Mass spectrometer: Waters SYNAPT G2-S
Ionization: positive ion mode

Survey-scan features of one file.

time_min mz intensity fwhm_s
0.38 399.2706 3.9e3 9
0.38 305.1858 3.9e3 8
0.38 972.7156 3.8e3 8
0.38 453.2365 3.8e3 8
0.38 804.4872 3.8e3 8
0.38 423.3301 3.8e3 8
0.38 555.4080 3.8e3 9
0.38 722.5036 3.8e3 8
0.38 308.2213 3.7e3 8
0.38 332.3304 3.7e3 8
0.38 217.1043 3.7e3 8
0.38 185.0209 3.6e3 7
0.38 353.2653 3.6e3 7
0.38 550.3419 3.6e3 8
0.38 621.3682 3.5e3 8
0.38 760.4611 3.5e3 8
0.38 165.0696 3.5e3 7
0.38 643.4601 3.4e3 9
0.38 740.4610 3.3e3 9
0.38 365.1129 3.3e3 6
0.38 409.1820 3.3e3 6
0.38 440.2097 3.3e3 7
0.38 155.1066 3.3e3 7
0.38 105.0700 3.3e3 9
0.38 892.5397 3.2e3 9
0.38 716.4352 3.2e3 8
0.38 321.3144 3.2e3 10
0.38 443.3511 3.2e3 9
0.38 577.3412 3.2e3 7
0.38 678.4764 3.2e3 7
0.38 533.3160 3.2e3 8
0.38 417.0397 3.1e3 7
0.38 303.1693 3.1e3 8
0.38 166.0771 3.1e3 6
0.38 576.4817 3.0e3 10
0.38 593.3622 3.0e3 6
0.38 365.1572 2.9e3 5
0.38 788.4754 2.9e3 6
0.38 593.4401 2.8e3 10
0.38 266.1719 2.8e3 8
0.38 240.8861 2.8e3 7
0.38 283.1743 2.8e3 8
0.38 590.4255 2.8e3 7
0.38 497.1951 2.8e3 7
0.38 441.3187 2.7e3 8
0.38 411.2279 2.7e3 7
0.38 511.2720 2.7e3 7
0.38 296.2114 2.7e3 5
0.38 876.5283 2.7e3 7
0.38 784.4874 2.7e3 8
0.38 351.2016 2.6e3 10
0.38 400.2003 2.6e3 4
0.38 141.9587 2.6e3 10
0.38 839.2864 2.6e3 9
0.38 497.2350 2.6e3 5
0.38 814.4989 2.6e3 8
0.38 744.4483 2.6e3 8
0.38 440.8127 2.6e3 9
0.38 335.1665 2.5e3 8
0.38 251.2001 2.5e3 8
0.38 832.5017 2.5e3 10
0.38 123.0553 2.5e3 9
0.38 615.9548 2.5e3 8
0.38 226.1798 2.5e3 5
0.38 409.3448 2.5e3 8
0.38 319.1644 2.5e3 7
0.38 265.1635 2.4e3 8
0.38 475.1645 2.4e3 8
0.38 138.9791 2.4e3 11
0.38 465.1764 2.4e3 8
0.38 546.3985 2.3e3 8
0.38 672.4073 2.3e3 5
0.38 284.2940 2.3e3 9
0.38 342.2372 2.3e3 5
0.38 421.3146 2.3e3 7
0.38 580.3126 2.3e3 5
0.38 578.3406 2.2e3 9
0.38 823.3117 2.2e3 14
0.38 379.3035 2.1e3 8
0.38 401.2853 2.1e3 5
0.38 657.3643 2.1e3 7
0.38 658.5089 2.1e3 7
0.38 370.2690 2.0e3 5
0.38 556.4538 2.0e3 11
0.38 876.6235 2.0e3 8
0.38 659.9799 2.0e3 7
0.38 766.5292 2.0e3 13
0.38 540.3754 1.9e3 9
0.38 243.1515 1.9e3 8
0.38 880.6138 1.9e3 6
0.38 864.5240 1.8e3 9
0.38 721.5043 1.8e3 10
0.38 775.4279 1.8e3 6
0.38 399.3604 1.7e3 9
0.38 381.3513 1.6e3 8
0.40 227.2003 5.2e4 9
0.40 341.3044 3.3e4 9
0.40 338.3411 3.2e4 9
0.40 269.0989 2.3e4 9
0.40 309.2782 2.1e4 11
0.40 625.4634 1.7e4 8
0.40 713.5155 1.7e4 8
0.40 313.2732 1.3e4 9
0.40 757.5419 1.0e4 8
0.40 531.3490 9.5e3 7
0.40 299.2939 9.3e3 5
0.40 271.2630 9.1e3 5
0.40 801.5683 8.2e3 8
0.40 393.2087 7.5e3 7
0.40 575.3760 6.7e3 7
0.40 481.2604 6.5e3 7
0.40 729.4900 6.3e3 8
0.40 360.9770 6.3e3 8
0.40 685.4649 5.5e3 8
0.40 637.3040 5.3e3 9
0.40 525.2867 5.2e3 7
0.40 619.4014 4.8e3 7
0.40 773.5156 4.7e3 9
0.40 845.5940 4.7e3 8
0.40 569.3123 4.5e3 8
0.40 621.4169 4.4e3 7
0.40 429.3716 4.4e3 9
0.40 647.4109 4.4e3 8
0.40 509.3668 4.4e3 8
0.40 577.3897 4.3e3 5
0.40 460.2761 4.2e3 10
0.40 313.0142 4.1e3 4
0.40 709.4684 3.7e3 8
0.40 817.5420 3.7e3 8
0.40 679.4066 3.6e3 9
0.40 613.3387 3.5e3 9
0.40 643.3494 3.5e3 8
0.40 636.3822 3.4e3 8
0.40 395.3661 3.4e3 9
0.40 637.3884 3.3e3 5
0.40 595.3719 3.2e3 8
0.40 430.3863 3.2e3 11
0.40 540.4579 3.2e3 8
0.40 332.1918 3.0e3 8
0.40 397.3815 3.0e3 9
0.40 489.2089 2.8e3 11
0.40 537.4109 2.8e3 6
0.40 489.3370 2.8e3 5
0.40 402.3566 2.7e3 10
0.40 599.3234 2.7e3 7
0.40 889.6198 2.6e3 5
0.40 731.4027 2.6e3 9
0.40 687.3759 2.6e3 5
0.40 135.0442 2.6e3 5
0.40 790.5482 2.6e3 9
0.40 861.5685 2.5e3 4
0.40 285.0936 2.5e3 8
0.40 709.4197 2.5e3 7
0.40 687.4856 2.4e3 8
0.40 555.2967 2.4e3 10
0.40 622.3665 2.3e3 8
0.40 645.4609 2.3e3 10
0.40 131.9298 1.8e3 21
0.40 716.5461 1.8e3 10
0.40 550.6271 1.8e3 16
0.40 587.3643 1.7e3 9
0.40 95.0857 1.6e3 15
0.40 199.1259 1.4e3 10
0.41 669.4893 1.9e4 8
0.41 581.4374 8.9e3 9
0.41 311.2932 4.2e3 10
0.41 641.4414 3.7e3 9
0.41 406.1717 3.7e3 12
0.41 265.2522 2.8e3 14
0.41 371.7164 2.7e3 6
0.41 250.1773 2.5e3 11
0.41 408.1279 2.4e3 10
0.41 422.1446 2.2e3 12
0.41 247.2421 1.9e3 5
0.41 568.4916 1.5e3 9
0.43 663.4519 3.8e4 12
0.43 685.4341 1.1e4 12
0.43 607.3895 8.2e3 12
0.43 551.3268 3.0e3 9
0.43 379.7026 2.8e3 6
0.43 495.2639 2.2e3 5
0.43 369.3503 2.2e3 9
0.43 463.1710 1.7e3 10
0.45 637.4792 1.9e3 7
0.45 365.1429 1.7e3 6
0.45 420.1871 1.6e3 12
0.47 701.4078 1.5e4 13
0.47 392.1561 3.4e3 10
0.52 240.8850 7.8e2 8
0.54 209.1895 7.3e2 6
0.54 553.4569 6.2e2 12
0.54 107.0604 5.7e2 11
0.55 355.0692 6.6e2 19
0.55 551.6299 5.3e2 6
0.55 337.2346 3.9e2 7
0.57 252.9060 6.0e2 16
0.57 261.1835 5.9e2 8
0.59 653.4569 1.2e3 17
0.59 245.8648 5.4e2 10
0.59 429.0875 4.7e2 19
